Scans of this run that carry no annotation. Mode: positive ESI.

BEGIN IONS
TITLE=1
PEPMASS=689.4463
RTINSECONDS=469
689.442 999
687.377 144
686.512 194
685.381 115
653.395 115
608.882 131
584.174 110
570.439 333
569.443 821
430.351 131
419.867 157
391.229 110
288.916 113
270.985 144
264.967 123
255.229 123
247.141 139
242.207 142
206.012 118
184.989 107
171.134 115
158.960 107
END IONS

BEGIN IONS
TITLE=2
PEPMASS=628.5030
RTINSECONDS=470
628.495 999
626.399 70
625.314 81
613.479 71
612.473 92
611.464 130
595.454 46
565.141 48
513.369 45
497.751 49
441.307 45
415.256 91
406.849 47
397.239 47
376.331 48
329.330 53
288.928 51
285.277 90
201.161 54
197.222 68
177.106 159
135.115 46
END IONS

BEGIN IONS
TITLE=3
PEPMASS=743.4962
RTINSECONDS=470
743.490 999
741.557 44
741.507 69
740.602 34
739.529 38
738.529 36
730.519 43
706.472 43
701.479 34
677.478 47
662.485 118
661.482 191
648.467 46
647.464 82
634.445 31
515.206 31
505.718 32
463.257 68
266.839 33
207.173 34
171.136 35
114.150 33
END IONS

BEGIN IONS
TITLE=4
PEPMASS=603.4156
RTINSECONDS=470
603.410 999
601.414 46
600.462 44
575.415 73
567.457 48
566.367 38
562.386 50
532.346 39
479.159 61
445.363 41
434.738 55
419.694 46
395.678 48
347.259 40
347.107 50
343.328 43
331.693 59
281.249 47
272.053 39
262.921 41
225.222 40
160.050 55
END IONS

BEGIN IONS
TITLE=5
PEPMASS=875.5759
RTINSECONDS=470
875.572 999
873.067 88
872.622 77
809.460 72
808.452 70
793.565 137
779.562 100
743.497 91
672.874 61
553.229 75
513.685 70
482.755 64
400.299 82
383.227 62
375.062 75
347.170 73
273.130 68
216.922 83
209.145 83
197.114 100
183.088 61
133.105 76
END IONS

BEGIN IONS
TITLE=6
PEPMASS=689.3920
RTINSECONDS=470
689.386 999
687.498 54
687.407 57
686.503 115
685.379 70
648.944 54
593.280 45
582.634 45
571.445 95
570.437 251
569.439 659
569.229 62
552.312 48
526.283 57
511.402 73
401.966 53
264.931 43
205.152 48
199.072 51
159.037 48
156.079 50
114.090 50
END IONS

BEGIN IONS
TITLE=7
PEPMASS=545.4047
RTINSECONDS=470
545.400 999
543.304 119
542.835 59
528.857 49
512.278 53
510.266 62
504.765 55
496.327 67
467.257 54
462.241 53
461.299 56
449.320 59
418.183 51
388.195 75
339.224 59
295.942 56
272.940 57
231.914 48
231.123 60
225.117 55
159.075 69
129.987 55
END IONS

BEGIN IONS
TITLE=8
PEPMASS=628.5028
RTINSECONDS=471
628.497 999
625.329 46
613.478 94
612.471 115
611.470 294
606.348 56
584.393 57
567.440 58
415.254 47
330.324 46
329.306 118
286.308 65
265.174 58
254.250 65
243.198 52
241.243 45
221.144 55
185.891 48
177.109 46
171.170 45
134.087 50
133.085 88
END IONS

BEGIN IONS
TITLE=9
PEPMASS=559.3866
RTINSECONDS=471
559.388 999
556.351 55
551.316 45
518.839 43
509.381 46
494.258 56
471.340 42
454.719 61
447.790 41
424.901 46
414.228 48
392.280 44
339.041 41
281.262 54
219.066 45
216.081 47
214.096 42
173.131 59
145.042 46
137.131 44
129.998 41
125.045 44
END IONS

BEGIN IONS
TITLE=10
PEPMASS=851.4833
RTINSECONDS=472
848.515 865
847.516 790
815.476 656
751.537 999
750.552 805
744.332 626
736.496 641
724.441 656
711.355 671
674.299 760
619.286 685
578.850 775
531.303 685
517.222 611
509.992 701
484.374 626
410.207 820
321.115 760
317.214 671
313.278 671
309.239 611
195.065 626
END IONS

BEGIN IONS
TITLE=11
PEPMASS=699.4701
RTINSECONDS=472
699.463 999
697.452 44
697.406 37
695.536 27
695.493 24
634.460 29
633.576 23
633.460 50
574.720 24
505.265 23
498.902 23
458.330 26
424.898 24
423.392 25
360.164 30
313.253 29
308.273 50
307.258 30
286.194 23
235.195 23
220.937 24
133.082 24
END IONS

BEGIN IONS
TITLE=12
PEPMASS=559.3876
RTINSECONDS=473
559.383 999
557.826 41
556.447 36
555.811 40
541.243 40
525.779 36
525.294 71
518.898 41
517.235 36
515.318 37
456.291 52
425.898 35
393.365 34
389.353 38
360.206 43
327.195 39
318.019 43
313.947 37
288.928 37
284.103 35
255.231 34
147.007 34
END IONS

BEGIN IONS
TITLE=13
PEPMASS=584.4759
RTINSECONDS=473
584.473 999
581.424 145
569.452 126
568.442 392
567.444 833
536.279 133
526.429 112
523.410 105
478.200 114
447.908 105
372.223 207
371.217 373
329.306 185
327.199 107
285.316 107
255.225 107
226.953 197
183.204 107
177.112 190
158.962 124
135.002 117
125.147 121
END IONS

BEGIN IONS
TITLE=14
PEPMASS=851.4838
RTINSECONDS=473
851.479 999
849.565 56
849.058 60
848.525 121
847.643 58
847.506 56
788.512 56
787.515 129
780.557 57
676.285 61
593.449 60
584.706 64
434.260 56
384.120 57
383.897 80
321.932 57
296.987 60
283.279 66
226.960 65
199.105 58
173.128 58
164.114 74
END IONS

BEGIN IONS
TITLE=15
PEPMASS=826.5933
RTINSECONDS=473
826.583 999
824.600 261
823.455 377
818.793 322
816.374 266
805.379 255
750.537 300
749.533 955
710.755 261
690.821 250
679.301 272
578.869 250
578.275 261
420.359 250
373.140 255
359.093 283
335.167 250
309.225 311
307.260 838
294.178 322
207.169 255
173.131 278
END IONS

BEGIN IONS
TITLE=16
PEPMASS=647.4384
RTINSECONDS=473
645.415 999
604.732 139
588.258 125
566.479 174
565.457 166
535.307 147
532.331 147
479.276 128
478.118 133
470.100 150
463.221 142
391.374 131
373.340 177
317.178 144
291.073 122
266.160 122
257.243 166
203.184 142
199.205 218
199.032 120
134.999 128
131.035 131
END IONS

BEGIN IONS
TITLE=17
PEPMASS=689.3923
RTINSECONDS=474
689.385 999
687.466 20
687.336 18
687.287 19
686.518 30
685.520 75
685.435 28
677.481 20
629.241 15
571.446 24
570.442 141
569.583 16
569.436 405
521.881 15
511.394 26
422.778 14
307.261 19
281.239 15
244.143 15
237.183 22
200.844 14
142.938 21
END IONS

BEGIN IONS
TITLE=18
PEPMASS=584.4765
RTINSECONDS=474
584.471 999
582.398 56
581.339 51
569.441 70
568.861 52
568.454 276
567.443 442
565.368 56
551.362 52
523.426 77
481.252 61
479.372 66
467.382 56
371.221 81
329.305 108
285.280 72
216.980 52
181.108 55
181.025 51
177.109 95
133.085 103
93.073 54
END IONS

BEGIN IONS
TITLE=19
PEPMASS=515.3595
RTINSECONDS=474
515.358 999
513.339 72
513.303 70
482.313 83
481.741 69
481.247 67
474.810 83
474.304 78
471.750 94
439.306 67
426.235 75
417.296 61
397.270 83
344.202 67
329.229 66
319.206 74
307.097 56
265.131 83
243.944 66
217.150 63
205.018 78
147.082 86
END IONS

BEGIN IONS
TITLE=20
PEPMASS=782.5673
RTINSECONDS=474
782.562 890
780.531 165
779.536 190
757.843 107
619.315 118
512.787 107
507.281 127
506.402 127
501.220 107
358.282 114
351.292 141
333.271 123
307.260 999
299.159 111
259.234 114
257.130 109
203.178 130
190.124 127
183.096 134
177.114 134
175.158 111
115.951 127
END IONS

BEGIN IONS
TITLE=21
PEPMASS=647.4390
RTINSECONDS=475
647.432 999
645.419 457
644.462 105
629.416 109
577.385 109
565.372 76
534.869 87
494.740 76
467.450 124
374.815 84
353.177 81
335.204 79
307.262 115
298.144 76
286.237 82
283.252 87
258.248 101
231.065 76
226.220 81
199.209 76
197.052 82
177.113 74
END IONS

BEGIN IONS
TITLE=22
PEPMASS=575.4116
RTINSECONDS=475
575.410 999
573.399 477
573.315 83
572.855 170
572.377 122
505.341 91
487.309 83
479.319 99
472.377 99
457.337 87
427.296 81
424.359 97
399.272 79
349.197 99
345.207 85
295.199 93
259.112 83
227.200 83
226.963 83
220.143 79
199.100 100
148.110 85
END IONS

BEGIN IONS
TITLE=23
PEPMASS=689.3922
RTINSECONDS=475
689.387 999
687.521 13
687.462 18
686.526 76
686.448 16
685.525 101
684.519 34
683.519 35
680.438 12
617.434 12
571.442 22
570.441 124
569.513 14
569.436 324
527.393 16
511.401 47
507.281 12
453.350 14
432.338 11
313.275 11
237.185 12
205.132 11
END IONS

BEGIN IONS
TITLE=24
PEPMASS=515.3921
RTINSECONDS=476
515.387 999
513.824 35
513.311 41
512.796 39
512.344 38
512.233 39
500.602 50
497.329 43
482.261 35
474.815 38
471.292 45
454.249 38
385.240 48
328.213 48
328.017 34
292.903 38
279.194 55
252.198 38
251.074 34
237.153 37
144.112 36
113.021 38
END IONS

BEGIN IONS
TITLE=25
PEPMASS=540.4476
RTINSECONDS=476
540.444 628
526.406 127
525.421 129
524.418 425
523.421 999
517.327 103
498.502 103
463.399 205
391.768 115
362.116 113
328.211 137
327.199 210
255.228 163
229.131 105
221.138 103
217.188 119
177.111 105
160.829 117
133.085 256
127.147 113
117.092 101
89.062 103
END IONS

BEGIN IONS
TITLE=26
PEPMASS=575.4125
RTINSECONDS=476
575.404 999
573.397 305
573.344 128
572.756 77
572.482 71
558.443 72
543.247 98
507.151 66
456.355 69
451.293 74
444.402 83
416.264 72
405.268 67
395.373 101
394.368 66
326.311 75
265.174 91
235.999 95
195.132 75
173.127 77
133.085 80
107.082 104
END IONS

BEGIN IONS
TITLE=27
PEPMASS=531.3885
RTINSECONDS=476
531.384 999
529.369 388
529.326 113
529.285 62
516.571 63
470.718 60
463.329 60
459.276 56
449.388 56
396.363 54
385.318 58
332.175 61
329.251 60
324.917 62
301.854 56
279.233 72
272.204 60
198.110 63
183.107 66
153.127 56
143.112 102
135.120 57
END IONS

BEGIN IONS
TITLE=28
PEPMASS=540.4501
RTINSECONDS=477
540.444 999
537.344 70
525.437 115
524.421 323
523.419 965
505.275 66
504.322 67
481.261 67
463.392 124
363.147 67
329.306 113
329.208 68
328.198 71
327.202 330
309.198 169
285.275 151
270.238 68
255.227 66
254.244 63
197.225 73
177.113 99
113.131 126
END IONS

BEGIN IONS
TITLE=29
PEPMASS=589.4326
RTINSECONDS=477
589.428 999
587.442 69
587.403 36
587.319 617
573.410 39
557.343 42
467.368 78
429.385 37
423.344 58
415.452 38
414.840 36
318.950 34
307.269 36
275.240 37
253.229 45
251.127 35
241.145 34
199.164 33
185.086 39
167.101 35
155.066 40
149.136 33
END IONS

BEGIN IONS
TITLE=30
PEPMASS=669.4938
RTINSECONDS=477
669.491 999
667.393 106
666.471 26
651.310 24
638.406 34
634.384 26
602.415 30
601.403 28
589.451 36
588.451 161
587.448 415
566.135 28
560.467 24
524.290 33
507.437 84
487.296 23
478.283 24
454.333 26
373.183 26
316.201 23
228.124 42
210.114 24
END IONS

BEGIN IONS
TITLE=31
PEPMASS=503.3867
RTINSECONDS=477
503.384 959
501.374 999
485.369 295
459.264 86
437.235 114
395.369 84
385.342 104
372.100 86
339.343 104
333.112 94
322.309 243
320.862 90
296.110 86
266.158 84
265.152 203
234.007 126
233.064 94
230.120 82
131.090 90
130.084 92
129.101 191
112.996 134
END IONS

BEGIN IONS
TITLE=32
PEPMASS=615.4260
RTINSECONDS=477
615.423 751
613.408 189
613.342 100
612.463 83
612.419 107
612.293 94
463.367 71
446.350 128
445.361 238
424.394 172
423.392 454
418.316 102
417.328 185
408.927 59
350.761 61
269.245 125
241.230 59
238.164 129
226.215 999
203.053 176
199.187 92
198.184 488
END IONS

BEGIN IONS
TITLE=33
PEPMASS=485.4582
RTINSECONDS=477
483.540 712
483.495 494
483.335 666
483.284 586
478.836 471
468.437 471
467.451 517
463.740 609
429.913 540
425.307 494
395.373 597
388.741 517
386.257 632
379.294 540
348.986 551
305.200 655
283.173 999
269.251 517
177.106 494
177.076 517
165.090 574
133.082 517
END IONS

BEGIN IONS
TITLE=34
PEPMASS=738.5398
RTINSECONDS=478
738.536 999
736.515 95
735.531 81
735.474 110
722.510 85
721.512 127
716.519 77
706.835 94
671.500 123
670.480 92
669.489 351
578.424 75
308.269 71
307.262 520
289.252 106
247.122 78
166.066 75
151.146 71
149.034 75
133.083 146
109.100 111
107.086 81
END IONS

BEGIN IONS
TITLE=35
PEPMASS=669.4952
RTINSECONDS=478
669.491 999
667.486 28
667.395 22
666.549 17
666.497 21
649.396 20
607.849 27
601.402 18
589.441 16
588.450 87
587.446 149
517.177 17
509.449 16
508.441 17
507.431 103
506.425 18
478.248 17
358.214 17
286.942 18
282.214 16
281.247 16
227.194 16
END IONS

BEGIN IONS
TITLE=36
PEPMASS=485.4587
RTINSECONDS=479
483.341 844
482.396 999
482.274 947
467.448 758
467.330 706
465.391 706
449.433 964
420.881 844
413.422 723
394.301 844
383.235 740
369.340 861
366.176 982
338.034 706
295.206 810
287.141 827
283.256 861
255.282 689
233.091 723
209.113 775
202.963 706
121.095 861
END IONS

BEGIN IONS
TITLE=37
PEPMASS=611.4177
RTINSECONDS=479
611.411 999
609.890 66
609.397 79
609.268 243
591.259 45
581.302 63
551.250 60
545.400 39
540.532 43
530.414 54
521.256 40
516.241 45
506.443 39
499.208 42
477.223 47
451.449 44
427.197 39
413.378 70
289.232 38
227.197 39
200.137 38
123.081 41
END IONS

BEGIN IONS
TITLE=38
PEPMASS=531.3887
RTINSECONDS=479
529.370 999
529.286 255
527.279 233
512.372 288
465.275 239
403.247 223
397.909 228
395.357 239
334.242 228
330.205 233
283.068 228
281.129 239
267.086 228
241.893 250
199.161 255
188.047 261
187.120 277
180.084 271
165.092 271
158.974 288
142.085 228
103.053 228
END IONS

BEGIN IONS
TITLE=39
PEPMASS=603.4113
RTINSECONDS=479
601.390 999
573.508 165
567.191 172
558.837 168
557.381 294
547.635 161
539.376 192
505.324 176
476.292 172
457.280 161
328.742 161
308.271 196
307.263 399
306.715 188
230.159 168
198.177 172
183.111 176
181.047 176
133.087 231
121.097 161
95.083 188
93.071 208
END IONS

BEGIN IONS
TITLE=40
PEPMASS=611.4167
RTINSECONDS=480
611.412 999
609.381 69
609.268 292
608.410 33
550.257 44
534.211 30
532.240 35
521.256 31
521.206 40
516.252 34
515.238 57
504.313 30
493.254 38
486.242 45
485.230 32
476.218 34
447.263 36
413.379 38
395.361 43
345.199 34
331.168 38
205.249 30
END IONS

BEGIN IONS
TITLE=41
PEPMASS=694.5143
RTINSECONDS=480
694.505 999
692.499 294
692.463 119
692.300 84
691.487 230
683.096 82
678.482 187
677.474 361
627.989 102
627.400 84
617.440 147
586.286 85
571.442 149
559.807 80
308.266 179
307.262 782
292.276 84
289.240 84
163.109 82
121.102 85
109.097 85
95.083 80
END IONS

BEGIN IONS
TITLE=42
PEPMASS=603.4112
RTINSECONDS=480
603.408 999
601.534 81
601.399 469
600.412 87
599.418 77
589.427 140
575.364 83
538.378 104
531.836 83
525.383 87
521.931 98
521.322 75
513.332 83
503.044 75
488.452 94
485.369 83
402.296 81
307.263 202
306.212 79
227.200 83
214.125 77
149.131 79
END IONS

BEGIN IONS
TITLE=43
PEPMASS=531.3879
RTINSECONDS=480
531.381 999
529.811 58
529.504 41
529.458 178
529.370 251
454.159 58
448.809 39
423.392 108
410.380 47
406.246 39
403.175 52
375.321 40
357.300 42
331.276 39
329.243 39
311.287 44
226.215 114
218.104 47
198.185 90
197.027 57
186.152 50
166.135 39
END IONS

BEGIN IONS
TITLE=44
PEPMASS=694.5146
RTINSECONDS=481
694.508 999
692.472 101
691.478 177
678.484 56
677.478 176
661.799 57
619.221 64
600.179 58
419.223 60
370.228 59
309.269 83
308.266 201
307.303 53
307.260 492
289.249 62
178.109 60
165.164 96
147.116 52
135.122 60
123.114 79
118.083 58
95.085 86
END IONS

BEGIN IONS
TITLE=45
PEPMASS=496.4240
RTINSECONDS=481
496.421 97
494.561 469
494.205 79
481.395 162
480.399 351
479.388 999
460.736 94
392.349 106
379.806 82
371.224 71
331.312 80
285.280 169
283.173 164
265.157 105
241.252 140
223.252 83
179.142 74
177.111 132
161.114 70
133.103 85
133.085 143
121.102 73
END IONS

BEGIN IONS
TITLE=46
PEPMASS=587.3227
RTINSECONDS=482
587.318 999
585.401 338
584.382 67
581.275 62
567.405 68
565.231 65
547.421 65
546.774 71
545.346 62
543.228 64
500.338 64
470.225 83
469.358 65
468.393 61
467.370 144
423.337 113
365.314 61
349.268 71
317.186 89
303.179 64
265.170 77
210.099 62
END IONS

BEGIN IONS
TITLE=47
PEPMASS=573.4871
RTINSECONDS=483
573.483 999
571.880 88
571.395 130
571.330 84
430.352 88
429.369 175
425.393 108
424.392 355
423.393 861
402.324 143
401.336 162
374.287 84
346.257 127
345.270 106
343.302 88
254.249 414
227.220 255
226.215 430
216.134 93
199.191 156
198.184 267
170.153 374
END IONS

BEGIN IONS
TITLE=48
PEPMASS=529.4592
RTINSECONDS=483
529.456 999
526.437 78
511.449 81
424.395 216
423.395 889
410.687 75
375.322 155
359.327 85
358.318 152
358.292 94
357.310 216
347.293 158
330.664 74
330.266 239
330.230 81
329.277 233
245.152 82
227.216 219
226.215 930
199.190 190
198.184 805
137.131 75
END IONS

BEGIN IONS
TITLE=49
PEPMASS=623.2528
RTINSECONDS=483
623.250 999
620.433 125
619.436 95
564.234 65
563.233 128
551.255 92
549.211 66
538.236 64
537.241 381
536.241 267
505.218 100
502.236 104
501.228 116
492.243 68
492.209 152
491.205 330
479.234 64
477.224 165
462.224 65
448.270 68
433.237 85
281.247 65
END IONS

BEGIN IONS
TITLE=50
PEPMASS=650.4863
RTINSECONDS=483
650.485 880
648.439 99
647.434 211
634.458 109
633.455 433
618.509 67
618.406 68
573.442 67
439.340 72
425.328 64
375.204 66
333.275 64
309.263 62
308.262 304
307.263 999
305.245 61
252.201 67
226.947 67
226.218 78
217.071 66
180.031 64
95.083 63
END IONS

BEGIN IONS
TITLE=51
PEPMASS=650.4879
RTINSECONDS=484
650.480 999
648.434 210
647.489 104
647.429 330
635.469 133
634.458 181
633.451 590
624.782 97
591.285 99
573.432 100
483.378 122
308.263 393
307.262 949
306.216 106
289.257 106
255.127 93
237.186 129
177.113 144
159.132 100
147.075 97
110.108 108
95.091 104
END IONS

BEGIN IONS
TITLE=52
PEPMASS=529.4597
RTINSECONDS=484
529.459 583
527.437 224
527.377 140
527.304 137
526.284 150
523.365 150
481.305 131
424.397 142
423.392 958
375.319 279
331.273 211
330.275 197
329.283 208
325.208 134
289.961 145
227.217 148
226.215 728
199.189 290
198.183 999
170.151 140
145.098 145
121.119 148
END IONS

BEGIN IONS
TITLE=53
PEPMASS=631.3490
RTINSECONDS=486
631.344 999
629.426 69
599.375 76
528.838 85
511.429 87
511.389 103
479.795 65
456.270 66
439.345 85
387.325 66
385.248 75
362.918 66
325.157 103
308.264 114
307.264 340
297.217 69
265.164 69
257.092 66
220.941 72
177.110 73
163.149 66
147.114 93
END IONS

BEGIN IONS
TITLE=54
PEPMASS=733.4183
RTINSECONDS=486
733.414 999
731.491 389
731.360 73
730.298 55
637.416 65
632.490 63
565.397 54
529.411 68
528.880 59
527.398 56
508.390 80
466.328 54
404.183 61
361.053 62
326.221 57
308.236 58
307.262 57
277.228 65
216.927 58
183.088 55
161.130 52
111.121 54
END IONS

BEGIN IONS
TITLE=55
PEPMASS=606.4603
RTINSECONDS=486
606.452 686
604.411 368
603.783 148
603.444 438
603.400 494
591.430 167
590.427 193
589.423 608
530.408 444
529.408 840
492.247 145
439.371 162
308.262 734
307.262 999
289.066 142
268.219 140
265.961 140
227.208 201
223.174 140
192.174 176
169.049 173
151.109 137
END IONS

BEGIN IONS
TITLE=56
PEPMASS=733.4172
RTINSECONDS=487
733.413 999
731.490 95
729.454 51
693.590 33
633.474 61
621.220 31
583.432 30
543.401 31
366.901 30
362.929 33
328.930 30
307.259 51
275.145 31
261.193 31
254.253 29
227.200 74
226.951 44
226.213 104
219.211 32
205.158 37
199.128 30
101.020 32
END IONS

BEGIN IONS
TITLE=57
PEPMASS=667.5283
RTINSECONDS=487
667.522 999
665.464 136
664.469 186
561.103 61
445.373 51
439.202 53
439.160 52
318.204 51
295.265 88
272.146 56
270.243 50
259.113 49
255.228 117
254.266 51
226.955 112
226.260 52
226.214 82
220.152 57
183.233 52
158.015 55
123.981 47
123.081 54
END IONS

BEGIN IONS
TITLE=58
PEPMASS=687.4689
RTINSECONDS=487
687.465 999
684.503 67
684.444 110
683.526 56
683.411 92
653.409 55
501.337 55
379.174 59
351.183 57
342.318 55
323.258 60
319.142 54
310.203 53
270.234 53
264.931 55
264.180 220
257.251 61
255.235 56
227.197 73
226.215 102
209.039 63
95.048 54
END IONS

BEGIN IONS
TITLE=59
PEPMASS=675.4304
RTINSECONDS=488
675.429 999
673.550 85
673.468 138
673.442 97
672.895 94
672.773 86
664.737 90
596.042 92
555.425 108
540.246 86
514.421 131
513.436 88
512.427 399
379.244 94
373.176 85
341.306 85
266.024 90
217.051 88
174.112 99
174.062 85
158.082 99
95.083 99
END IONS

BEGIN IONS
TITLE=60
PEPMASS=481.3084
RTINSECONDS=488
481.305 999
479.339 37
479.296 37
478.836 38
467.407 33
463.384 38
461.809 33
439.794 35
439.277 53
378.299 34
351.705 38
346.217 46
340.795 37
329.215 37
311.136 35
304.678 40
300.251 38
283.262 59
241.139 41
226.217 33
188.101 37
133.085 56
END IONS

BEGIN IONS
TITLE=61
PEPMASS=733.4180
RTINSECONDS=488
733.413 999
731.539 52
731.481 58
729.583 28
713.517 30
665.114 29
617.425 33
613.453 49
569.446 58
525.270 27
508.396 34
503.442 28
396.331 27
352.317 28
308.205 62
307.265 57
301.173 28
254.933 27
227.214 35
226.208 27
135.115 28
125.150 33
END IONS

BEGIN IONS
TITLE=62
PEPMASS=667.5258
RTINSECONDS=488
667.520 999
665.503 58
665.453 49
664.457 104
663.926 46
632.396 44
627.379 50
627.211 44
590.365 42
546.839 44
493.113 41
445.366 71
445.287 41
427.343 41
419.246 45
304.192 50
295.264 56
255.227 42
226.214 154
220.152 194
198.187 42
140.067 50
END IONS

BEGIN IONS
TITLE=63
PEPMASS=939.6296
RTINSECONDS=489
939.625 999
935.660 55
935.597 46
884.501 45
758.764 48
631.327 50
612.480 45
611.480 54
592.820 43
501.314 41
447.958 43
400.275 84
369.161 60
347.092 43
311.247 48
306.139 47
285.138 47
284.254 48
283.260 103
255.241 44
241.105 50
227.957 48
END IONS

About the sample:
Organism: Cyanobacteria
Acquired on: maXis
Preparation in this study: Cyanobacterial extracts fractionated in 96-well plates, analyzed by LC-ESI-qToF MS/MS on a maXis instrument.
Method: LC-ESI-qToF MS/MS, maXis
Project: Cyanobacteria
MassIVE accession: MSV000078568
